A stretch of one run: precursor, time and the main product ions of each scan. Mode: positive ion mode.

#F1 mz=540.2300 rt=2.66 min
strong (>30%): 204.0657 325.1186 343.1297 508.2087
medium (5-30%): 124.0757 166.0858 172.0393 190.0500 313.1183 466.1980

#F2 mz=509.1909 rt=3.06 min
strong (>30%): 331.1429 349.1539 463.1849
medium (5-30%): 98.9754 158.9966 219.0172 237.0284
weak (<5%): 170.9957 177.0080 201.0077

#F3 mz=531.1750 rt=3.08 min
strong (>30%): 219.0174 249.0285 291.0387 353.1283 485.1703
medium (5-30%): 98.9754 170.9970 231.0175 237.0284 251.0951

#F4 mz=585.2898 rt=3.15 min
strong (>30%): 363.0902 365.1058 585.2928
weak (<5%): 190.9492 422.5092

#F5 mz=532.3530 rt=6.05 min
strong (>30%): 319.1095 375.1714 431.2277
medium (5-30%): 263.0461 319.1443 375.2116 487.2964 532.3544
weak (<5%): 99.0795 434.3967

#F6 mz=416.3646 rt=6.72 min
strong (>30%): 151.0754 191.1067 416.3648
medium (5-30%): 150.0676 152.0834 177.0913
weak (<5%): 122.0725 123.0805 164.0833 178.0943

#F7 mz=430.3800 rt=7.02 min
strong (>30%): 164.0831 165.0912 430.3806
medium (5-30%): 136.0886 166.0943 205.1227
weak (<5%): 132.0263 163.1110 188.7719 336.0233

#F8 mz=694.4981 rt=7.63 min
strong (>30%): 439.2036 495.2654 551.3284 607.3920 663.4537
medium (5-30%): 327.0772 383.1413
weak (<5%): 253.1271 538.2802 582.0184

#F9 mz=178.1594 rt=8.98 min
strong (>30%): 178.1591
medium (5-30%): 88.0216 119.0492 131.9743
weak (<5%): 89.8984 90.9473 91.0544 113.9640 159.9691 172.9529

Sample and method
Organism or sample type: Cucumis melo
Mass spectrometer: q-exactive
Sample: material: stem; time: 45 days plant; treatment: untreated seeds (control)
Dataset: Bacterized plants 2 - control and 3610
